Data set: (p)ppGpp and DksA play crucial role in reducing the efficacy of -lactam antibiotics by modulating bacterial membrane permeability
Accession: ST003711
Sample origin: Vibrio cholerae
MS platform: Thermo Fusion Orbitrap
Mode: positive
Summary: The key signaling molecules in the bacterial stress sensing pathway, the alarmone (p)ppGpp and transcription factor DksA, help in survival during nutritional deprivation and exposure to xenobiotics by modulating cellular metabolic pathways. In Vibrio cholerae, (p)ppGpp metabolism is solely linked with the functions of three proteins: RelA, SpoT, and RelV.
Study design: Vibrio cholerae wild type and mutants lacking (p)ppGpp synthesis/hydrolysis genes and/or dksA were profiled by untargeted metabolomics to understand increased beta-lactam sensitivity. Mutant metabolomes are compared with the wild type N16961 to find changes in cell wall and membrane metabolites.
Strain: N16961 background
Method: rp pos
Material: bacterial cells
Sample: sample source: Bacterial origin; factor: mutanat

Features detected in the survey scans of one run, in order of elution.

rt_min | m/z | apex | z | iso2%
10.98 | 366.2403 | 2.0e4 | - | -
10.98 | 351.2504 | 1.4e4 | - | -
11.01 | 450.3190 | 4.8e4 | - | -
11.01 | 376.1742 | 3.8e4 | - | -
11.01 | 380.3371 | 3.7e4 | - | -
11.01 | 363.3104 | 2.8e4 | - | -
11.01 | 186.0042 | 2.7e4 | - | -
11.03 | 583.4419 | 4.9e4 | 1 | -
11.03 | 407.3373 | 3.9e4 | - | -
11.03 | 614.5723 | 3.8e4 | - | -
11.03 | 627.4677 | 3.5e4 | - | -
11.03 | 737.5020 | 3.3e4 | - | -
11.03 | 530.8769 | 3.1e4 | - | -
11.03 | 776.5729 | 2.5e4 | - | -
11.03 | 606.3767 | 2.5e4 | - | -
11.03 | 671.4945 | 2.4e4 | - | -
11.06 | 299.2945 | 4.5e4 | - | -
11.06 | 710.0307 | 4.2e4 | 2 | -
11.06 | 369.3001 | 3.6e4 | - | -
11.06 | 463.2363 | 3.2e4 | - | -
11.06 | 446.3839 | 2.7e4 | - | -
11.06 | 895.7025 | 2.6e4 | - | -
11.06 | 494.3812 | 1.8e4 | - | -
11.06 | 452.4828 | 1.5e4 | - | -
11.09 | 379.3271 | 4.2e4 | - | -
11.09 | 622.6135 | 4.0e4 | 1 | -
11.09 | 383.2838 | 4.0e4 | - | -
11.09 | 435.3062 | 3.9e4 | - | -
11.09 | 352.3213 | 3.5e4 | - | -
11.09 | 677.5823 | 3.2e4 | 1 | -
11.09 | 772.5847 | 3.1e4 | 1 | -
11.09 | 235.2057 | 2.6e4 | - | -
11.09 | 648.4683 | 2.0e4 | - | -
11.09 | 372.2931 | 1.9e4 | - | -
11.09 | 458.2324 | 1.9e4 | - | -
11.09 | 486.2639 | 1.6e4 | - | -
11.09 | 467.2343 | 1.6e4 | - | -
11.09 | 97.1013 | 1.4e4 | - | -
11.09 | 102.0995 | 1.0e4 | - | -
11.09 | 730.0172 | 1.0e4 | - | -
11.12 | 298.3105 | 4.9e4 | - | -
11.12 | 542.8771 | 3.4e4 | 2 | -
11.12 | 722.0312 | 2.8e4 | - | -
11.12 | 724.0474 | 2.5e4 | 2 | -
11.12 | 556.8924 | 2.4e4 | - | -
11.12 | 449.2851 | 2.1e4 | - | -
11.12 | 641.5469 | 2.0e4 | - | -
11.12 | 534.4355 | 1.2e4 | - | -
11.12 | 604.5382 | 9.7e3 | - | -
11.12 | 255.0588 | 7.9e3 | - | -
11.15 | 610.5404 | 4.3e4 | 1 | -
11.15 | 319.2844 | 3.2e4 | - | -
11.15 | 321.3153 | 2.4e4 | - | -
11.15 | 528.4988 | 2.3e4 | - | -
11.15 | 551.4933 | 9.8e3 | - | -
11.18 | 365.7384 | 4.6e4 | - | -
11.18 | 247.2057 | 3.2e4 | - | -
11.18 | 273.2214 | 1.5e4 | - | -
11.18 | 676.4801 | 1.3e4 | - | -
11.18 | 639.5667 | 9.4e3 | - | -
11.21 | 313.1773 | 3.3e4 | - | -
11.21 | 339.2894 | 2.7e4 | - | -
11.21 | 517.4088 | 1.4e4 | - | -
11.24 | 599.6076 | 4.3e4 | - | -
11.24 | 734.5341 | 2.0e4 | - | -
11.24 | 553.3690 | 1.2e4 | - | -
11.27 | 658.4417 | 4.2e4 | 1 | -
11.27 | 386.3993 | 4.0e4 | - | -
11.27 | 337.7072 | 2.6e4 | - | -
11.27 | 283.2031 | 2.4e4 | - | -
11.27 | 312.3261 | 2.0e4 | - | -
11.27 | 682.4411 | 1.5e4 | - | -
11.30 | 722.5606 | 3.1e4 | - | -
11.30 | 790.5885 | 2.5e4 | - | -
11.30 | 437.3601 | 2.2e4 | - | -
11.30 | 593.5141 | 1.8e4 | - | -
11.30 | 797.5311 | 1.7e4 | - | -
11.30 | 406.7891 | 1.6e4 | - | -
11.30 | 742.5368 | 1.6e4 | - | -
11.30 | 934.6415 | 1.5e4 | - | -
11.30 | 472.8282 | 1.3e4 | - | -
11.30 | 734.8563 | 1.0e4 | - | -
11.30 | 107.0704 | 9.9e3 | - | -
11.30 | 151.1117 | 8.3e3 | - | -
11.33 | 597.4571 | 4.6e4 | - | -
11.33 | 355.2819 | 4.5e4 | - | -
11.33 | 496.3844 | 4.4e4 | - | -
11.33 | 501.3399 | 3.7e4 | - | -
11.33 | 369.3363 | 3.7e4 | - | -
11.33 | 540.4112 | 3.7e4 | - | -
11.33 | 751.5176 | 3.4e4 | 1 | -
11.33 | 582.5092 | 3.4e4 | 1 | -
11.33 | 350.3265 | 2.3e4 | - | -
11.33 | 428.8023 | 2.0e4 | - | -
11.33 | 450.8151 | 1.8e4 | - | -
11.33 | 523.2344 | 1.8e4 | - | -
11.33 | 685.5098 | 1.7e4 | - | -
11.33 | 795.5437 | 1.6e4 | - | -
11.33 | 733.5579 | 1.1e4 | - | -
11.33 | 495.4411 | 8.7e3 | - | -
11.35 | 413.2874 | 4.9e4 | - | -
11.35 | 363.1965 | 4.7e4 | 1 | -
11.35 | 457.3135 | 3.8e4 | - | -
11.35 | 471.2995 | 3.6e4 | - | -
11.35 | 452.3582 | 3.6e4 | - | -
11.35 | 311.1642 | 3.6e4 | - | -
11.35 | 179.0703 | 3.4e4 | - | -
11.35 | 408.3320 | 3.0e4 | - | -
11.35 | 562.5172 | 1.7e4 | - | -
11.35 | 565.4828 | 1.6e4 | - | -
11.35 | 588.4678 | 1.6e4 | - | -
11.35 | 746.4993 | 1.5e4 | - | -
11.35 | 772.5190 | 1.4e4 | - | -
11.35 | 586.4683 | 1.2e4 | - | -
11.35 | 732.4555 | 9.2e3 | - | -
11.35 | 480.5502 | 8.1e3 | - | -
11.38 | 385.1784 | 3.3e4 | - | -
11.38 | 364.7312 | 2.0e4 | 2 | -
11.38 | 333.3000 | 1.3e4 | - | -
11.38 | 431.2798 | 9.2e3 | - | -
11.38 | 127.1118 | 8.6e3 | - | -
11.38 | 279.0934 | 8.3e3 | - | -
11.41 | 355.7340 | 4.7e4 | 2 | -
11.41 | 378.3347 | 3.3e4 | - | -
11.41 | 498.4880 | 2.5e4 | - | -
11.41 | 356.3160 | 2.4e4 | - | -
11.41 | 371.7089 | 1.8e4 | 2 | -
11.41 | 351.2505 | 1.6e4 | - | -
11.41 | 379.7546 | 1.5e4 | - | -
11.41 | 285.2213 | 1.3e4 | - | -
11.41 | 136.9896 | 1.0e4 | - | -
11.41 | 317.1409 | 9.9e3 | - | -
11.44 | 581.9039 | 2.4e4 | - | -
11.44 | 768.5514 | 1.4e4 | - | -
11.44 | 434.3243 | 1.3e4 | - | -
11.44 | 722.1675 | 1.2e4 | - | -
11.44 | 523.6008 | 9.4e3 | - | -
11.47 | 405.3212 | 4.9e4 | - | -
11.47 | 653.4411 | 3.7e4 | 1 | -
11.47 | 587.4645 | 3.5e4 | - | -
11.47 | 419.2560 | 2.7e4 | - | -
11.47 | 383.2464 | 1.2e4 | - | -
11.47 | 694.4568 | 1.1e4 | 2 | -
11.47 | 371.7384 | 1.0e4 | - | -
11.50 | 537.8784 | 3.0e4 | - | -
11.50 | 467.2441 | 2.8e4 | - | -
11.50 | 732.5541 | 2.3e4 | - | -
11.50 | 676.4539 | 1.2e4 | - | -
11.50 | 698.4987 | 9.1e3 | - | -
11.50 | 120.0198 | 8.1e3 | - | -
11.53 | 475.2821 | 4.1e4 | - | -
11.53 | 549.2504 | 2.8e4 | - | -
11.53 | 342.7263 | 2.7e4 | 2 | -
11.53 | 391.7541 | 1.9e4 | - | -
11.53 | 709.4782 | 1.6e4 | - | -
11.53 | 370.7580 | 1.5e4 | - | -
11.53 | 736.8425 | 1.3e4 | - | -
11.53 | 195.0877 | 9.4e3 | - | -
11.53 | 589.5185 | 8.0e3 | - | -
11.56 | 522.5976 | 2.6e4 | - | -
11.56 | 640.6239 | 2.2e4 | 1 | -
11.56 | 392.7622 | 1.6e4 | - | -
11.56 | 447.3465 | 1.3e4 | - | -
11.56 | 722.4858 | 1.0e4 | - | -
11.59 | 712.5124 | 4.9e4 | 1 | -
11.59 | 275.2370 | 2.6e4 | - | -
11.59 | 565.5665 | 2.3e4 | 1 | -
11.59 | 759.4484 | 9.5e3 | - | -
11.59 | 267.0328 | 7.2e3 | - | -
11.62 | 400.4152 | 2.0e4 | - | -
11.62 | 587.5484 | 1.6e4 | - | -
11.65 | 552.4140 | 4.5e4 | - | -
11.65 | 547.4587 | 2.9e4 | - | -
11.65 | 704.4864 | 2.9e4 | 1 | -
11.65 | 730.5015 | 1.2e4 | - | -
11.68 | 271.2631 | 4.1e4 | - | -
11.68 | 435.2050 | 3.3e4 | - | -
11.68 | 430.2014 | 2.9e4 | - | -
11.68 | 341.2682 | 2.9e4 | - | -
11.68 | 466.3504 | 2.8e4 | - | -
11.68 | 376.3418 | 2.5e4 | - | -
11.68 | 710.4986 | 2.2e4 | - | -
11.68 | 690.6007 | 1.5e4 | - | -
11.68 | 404.3137 | 1.3e4 | - | -
11.71 | 419.2295 | 4.3e4 | - | -
11.71 | 900.6345 | 4.2e4 | 2 | -
11.71 | 673.4802 | 3.6e4 | - | -
11.71 | 353.1835 | 3.2e4 | - | -
11.71 | 441.2003 | 3.2e4 | - | -
11.71 | 590.5483 | 3.0e4 | - | -
11.71 | 421.2537 | 2.9e4 | - | -
11.71 | 761.4886 | 2.5e4 | - | -
11.71 | 697.4950 | 2.4e4 | - | -
11.71 | 443.1986 | 1.9e4 | - | -
11.71 | 429.2403 | 1.8e4 | - | -
11.71 | 257.2476 | 1.7e4 | - | -
11.71 | 723.5162 | 1.6e4 | - | -
11.71 | 605.5507 | 1.3e4 | - | -
11.71 | 233.1148 | 1.1e4 | - | -
11.71 | 257.1359 | 9.1e3 | - | -
